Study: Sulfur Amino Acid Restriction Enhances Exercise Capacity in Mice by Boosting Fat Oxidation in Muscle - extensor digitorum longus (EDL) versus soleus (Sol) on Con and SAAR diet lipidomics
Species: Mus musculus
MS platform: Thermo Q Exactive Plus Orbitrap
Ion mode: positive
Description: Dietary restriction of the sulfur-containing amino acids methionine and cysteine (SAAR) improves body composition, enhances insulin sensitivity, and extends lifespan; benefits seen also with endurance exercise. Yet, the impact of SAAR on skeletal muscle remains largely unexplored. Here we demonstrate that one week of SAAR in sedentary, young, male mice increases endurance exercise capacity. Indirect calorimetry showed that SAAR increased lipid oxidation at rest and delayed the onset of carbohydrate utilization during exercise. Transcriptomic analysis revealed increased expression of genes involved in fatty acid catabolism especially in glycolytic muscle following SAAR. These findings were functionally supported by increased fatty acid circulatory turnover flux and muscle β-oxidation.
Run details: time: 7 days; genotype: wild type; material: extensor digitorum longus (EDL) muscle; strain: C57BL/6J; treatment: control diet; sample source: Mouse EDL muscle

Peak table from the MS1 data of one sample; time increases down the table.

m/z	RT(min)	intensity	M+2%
720.497	13.64	5.4e5	-
816.551	13.64	5.3e5	-
739.572	13.64	3.0e5	-
490.388	13.64	2.4e5	-
642.317	13.64	2.4e5	-
723.601	13.66	1.3e6	11
707.605	13.66	8.2e5	19
772.728	13.66	8.1e5	-
649.302	13.66	7.4e5	-
788.723	13.66	6.7e5	-
654.258	13.66	5.9e5	-
704.629	13.66	4.9e5	-
759.670	13.66	4.3e5	-
665.595	13.66	4.0e5	-
413.265	13.66	4.0e5	-
730.684	13.66	3.9e5	-
703.652	13.66	3.7e5	-
743.674	13.66	3.7e5	-
747.600	13.66	3.3e5	-
537.878	13.66	2.4e5	-
718.646	13.66	2.3e5	-
423.361	13.66	2.2e5	-
647.502	13.69	5.0e5	-
762.599	13.69	4.7e5	-
742.573	13.69	4.3e5	-
385.346	13.69	4.0e5	-
423.419	13.69	3.4e5	-
905.636	13.69	2.5e5	-
694.458	13.71	8.0e5	-
713.655	13.71	5.1e5	-
690.506	13.73	1.1e6	-
963.904	13.75	9.8e5	-
817.556	13.75	5.6e5	-
690.541	13.75	5.0e5	-
844.525	13.75	4.5e5	-
807.310	13.78	1.5e6	-
923.685	13.78	8.0e5	-
879.658	13.78	6.1e5	-
804.382	13.78	3.5e5	-
893.672	13.78	3.2e5	-
807.290	13.82	1.2e6	-
757.899	13.82	5.8e5	-
776.557	13.82	2.6e5	-
757.909	13.85	4.7e5	-
875.686	13.85	2.4e5	-
805.852	13.87	8.4e5	-
783.271	13.87	7.4e5	-
759.240	13.87	6.7e5	-
776.524	13.87	4.6e5	-
899.682	13.87	3.7e5	-
809.303	13.87	3.4e5	-
764.557	13.87	3.2e5	-
759.230	13.89	5.1e5	-
814.570	13.89	4.9e5	-
781.863	13.89	4.7e5	-
782.865	13.89	2.6e5	-
781.874	13.92	5.9e5	-
790.538	13.94	1.1e6	-
806.847	13.94	5.6e5	-
864.621	13.96	3.7e5	-
792.553	13.99	2.0e6	10
854.566	13.99	2.0e6	-
369.351	13.99	1.2e6	-
906.598	13.99	3.9e5	-
384.325	13.99	3.7e5	-
693.686	13.99	3.1e5	-
815.575	13.99	2.3e5	-
744.552	14.01	5.7e5	-
831.815	14.01	3.1e5	-
769.555	14.01	2.9e5	-
532.411	14.01	2.7e5	-
807.853	14.03	7.1e5	-
383.330	14.03	3.2e5	-
447.346	14.03	2.6e5	-
718.574	14.05	9.7e5	-
716.557	14.05	7.9e5	-
809.323	14.05	7.8e5	-
512.430	14.05	6.1e5	-
677.432	14.05	5.1e5	-
765.202	14.05	4.4e5	-
732.242	14.05	2.6e5	-
925.700	14.05	2.5e5	-
445.367	14.05	2.2e5	-
624.471	14.05	2.2e5	-
713.655	14.08	1.6e6	13
882.599	14.08	1.2e6	20
881.637	14.08	8.0e5	-
807.846	14.08	7.2e5	-
809.309	14.08	5.4e5	-
623.480	14.08	4.6e5	-
694.459	14.08	4.6e5	-
866.637	14.08	3.6e5	-
851.625	14.08	2.5e5	-
706.537	14.08	2.2e5	-
623.502	14.10	1.7e6	13
623.474	14.10	5.9e5	-
642.317	14.10	5.6e5	-
763.850	14.10	3.5e5	-
750.600	14.10	3.3e5	-
765.188	14.10	2.7e5	-
